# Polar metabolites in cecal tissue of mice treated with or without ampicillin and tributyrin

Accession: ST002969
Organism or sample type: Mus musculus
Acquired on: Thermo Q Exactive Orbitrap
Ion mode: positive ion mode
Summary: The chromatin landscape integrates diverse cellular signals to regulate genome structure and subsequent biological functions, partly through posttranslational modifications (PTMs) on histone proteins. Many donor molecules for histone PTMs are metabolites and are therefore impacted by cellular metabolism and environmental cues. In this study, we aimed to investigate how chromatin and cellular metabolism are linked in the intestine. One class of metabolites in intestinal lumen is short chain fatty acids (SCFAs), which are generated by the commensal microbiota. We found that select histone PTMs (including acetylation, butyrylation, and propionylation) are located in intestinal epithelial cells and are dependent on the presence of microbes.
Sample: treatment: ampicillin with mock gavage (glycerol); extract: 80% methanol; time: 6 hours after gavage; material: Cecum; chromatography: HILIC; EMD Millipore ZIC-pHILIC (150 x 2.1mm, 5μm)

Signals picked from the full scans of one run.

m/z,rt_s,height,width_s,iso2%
514.283,447,9.0e4,21,-
597.287,447,8.3e4,15,9
152.022,448,1.2e5,21,-
209.118,448,9.4e4,17,-
307.143,448,8.1e4,19,-
192.091,448,6.3e4,11,-
214.180,448,5.3e4,15,-
507.113,449,5.7e4,19,-
210.114,450,4.0e5,17,-
125.107,450,6.2e4,59,-
632.172,451,7.7e4,11,10
59.060,452,3.1e5,56,-
102.128,452,2.4e5,54,-
193.088,452,2.1e5,17,-
143.081,452,2.1e5,36,-
112.039,452,1.3e5,17,-
277.118,452,5.0e4,13,-
193.133,452,4.3e4,33,-
139.075,452,4.2e4,15,-
144.982,454,3.7e5,42,-
257.113,454,1.8e5,15,-
181.053,454,1.6e5,15,-
105.066,454,1.3e5,17,-
152.047,454,1.1e5,19,-
145.133,454,7.1e4,13,-
310.147,454,7.0e4,17,-
231.170,454,6.0e4,21,-
180.102,454,5.8e4,23,-
139.086,454,5.4e4,27,-
211.144,454,4.8e4,15,-
142.123,454,4.5e4,42,-
541.095,454,7.8e4,17,-
557.069,454,7.4e4,17,-
556.281,454,4.2e4,10,-
124.087,456,1.6e5,105,-
267.173,456,9.7e4,17,-
433.203,456,9.1e4,13,-
195.088,456,7.0e4,126,-
138.066,456,5.8e4,46,-
411.216,456,5.2e4,15,-
313.175,456,5.0e4,21,-
230.175,456,4.3e4,27,-
740.221,456,4.2e4,11,-
244.098,458,4.8e5,19,-
146.117,458,2.9e5,19,-
392.221,458,1.9e5,17,-
146.980,458,1.6e5,109,-
83.085,458,9.0e4,25,-
58.065,458,7.3e4,11,-
202.107,458,6.2e4,33,-
62.060,458,6.1e4,25,-
433.133,458,5.4e4,10,-
249.127,458,5.4e4,15,-
154.086,458,5.1e4,19,-
191.077,458,4.8e4,15,-
104.045,458,4.6e4,25,-
284.151,458,4.6e4,10,-
196.080,458,4.3e4,23,-
664.332,458,2.7e5,11,15
702.288,458,7.9e4,11,24
260.072,460,4.4e5,19,9
254.140,460,1.1e5,11,-
140.037,460,6.9e4,15,-
237.114,460,6.8e4,13,-
192.069,460,5.2e4,21,-
112.076,460,4.4e4,25,-
676.294,460,3.9e5,17,15
465.206,460,3.5e5,13,7
481.180,460,1.3e5,13,16
455.185,460,8.8e4,19,-
658.283,460,4.2e4,17,-
242.113,462,7.3e4,15,-
257.149,462,4.7e4,25,-
533.129,462,2.1e5,15,6
455.116,462,8.7e4,19,-
86.060,464,6.4e5,44,-
196.133,464,5.2e5,21,-
126.066,464,2.2e5,15,-
138.055,464,2.2e5,36,-
184.118,464,1.8e5,12,-
143.118,464,1.6e5,21,-
314.091,464,1.1e5,15,-
137.081,464,9.3e4,10,-
119.070,464,6.3e4,12,-
148.060,464,6.2e4,23,-
168.096,464,6.0e4,58,-
332.185,464,5.4e4,19,-
617.234,464,4.4e5,13,8
666.273,464,5.9e4,19,-
189.073,466,5.0e5,14,-
60.081,466,4.4e5,8,-
150.034,466,1.5e5,17,-
72.984,466,1.5e5,10,-
215.139,466,1.3e5,54,-
189.123,466,1.2e5,19,-
247.074,466,1.1e5,17,-
169.133,466,9.9e4,23,-
185.128,466,8.6e4,29,-
271.092,466,7.7e4,17,-
205.047,466,7.1e4,17,-
91.095,466,5.8e4,69,-
132.077,466,4.3e4,29,-
87.044,466,4.1e4,46,-
276.180,468,1.3e5,21,-
58.065,468,7.7e4,8,-
342.202,468,5.6e4,29,-
226.128,469,1.8e5,17,-
277.095,469,4.2e4,31,-
521.159,470,5.4e4,21,-
209.102,471,6.4e5,21,-
261.121,471,5.0e4,35,-
129.102,473,2.3e5,23,-
174.149,473,2.1e5,17,-
207.113,473,8.6e4,21,-
166.086,473,7.0e4,201,-
158.092,473,7.0e4,19,-
116.143,473,5.5e4,31,-
163.096,473,4.3e4,17,-
120.102,475,1.8e5,17,-
61.024,475,4.1e4,12,-
231.084,477,2.4e5,13,-
173.128,477,1.7e5,27,-
131.162,477,1.5e5,31,-
247.058,477,6.5e4,13,-
90.055,479,6.4e5,8,-
569.291,480,6.2e4,17,7
102.066,481,5.5e5,25,-
59.060,481,3.3e5,13,-
291.049,481,2.8e5,15,7
275.075,481,1.6e5,15,-
232.040,481,8.2e4,21,-
58.065,481,6.6e4,12,-
230.139,481,4.7e4,19,-
62.037,483,3.6e5,23,-
139.098,483,2.4e5,71,-
253.093,483,9.8e4,15,-
113.034,483,7.9e4,25,-
171.185,483,7.3e4,117,-
85.028,483,6.2e4,15,-
251.054,483,5.1e4,12,-
61.024,483,4.8e4,13,-
97.076,485,5.3e4,50,-
64.016,485,5.0e4,46,-
127.123,487,1.9e5,19,-
322.106,487,5.7e4,21,-
151.061,487,5.4e4,54,-
86.096,489,4.8e5,15,-
226.082,489,1.2e5,15,-
84.081,489,1.1e5,33,-
124.039,489,7.8e4,88,-
695.378,489,1.4e5,25,10
200.128,493,6.3e4,10,-
156.077,493,4.5e4,11,-
163.133,494,3.0e5,178,-
236.150,494,8.8e4,23,-
58.065,494,8.3e4,13,-
89.060,494,7.4e4,10,-
278.211,494,5.2e4,15,-
200.164,494,4.4e4,15,-
219.134,496,1.1e5,34,-
169.061,496,8.7e4,10,-
174.112,496,8.4e4,58,-
100.050,496,5.9e4,21,-
139.123,496,4.6e4,11,-
485.119,497,8.7e4,19,6
72.984,498,5.6e5,10,-
307.151,498,2.4e5,23,-
101.071,498,1.3e5,82,-
136.993,498,1.3e5,17,-
274.081,498,1.2e5,13,-
274.140,498,1.1e5,13,-
55.029,498,9.2e4,10,-
110.071,498,8.0e4,10,-
172.042,498,5.1e4,11,-
110.035,498,4.8e4,13,-
649.330,499,4.5e4,46,-
86.096,500,6.1e5,31,-
182.103,500,2.9e5,19,-
112.087,500,1.6e5,182,-
156.102,500,1.4e5,25,-
160.025,500,1.1e5,21,-
257.149,500,5.6e4,11,-
196.983,500,5.6e4,25,-
332.186,500,4.9e4,8,-
186.112,500,4.8e4,17,-
95.085,500,4.5e4,29,-
172.133,502,4.5e5,75,-
178.072,502,4.1e5,17,-
200.054,502,3.0e5,21,-
79.021,502,1.5e5,230,-
137.097,502,1.4e5,19,-
154.072,502,1.1e5,13,-
175.999,502,1.0e5,19,-
113.071,502,7.8e4,40,-
62.060,502,7.2e4,8,-
218.102,502,6.5e4,31,-
67.029,502,5.7e4,11,-
296.062,502,5.1e4,10,-
101.060,502,4.7e4,23,-
72.984,504,5.9e5,11,-
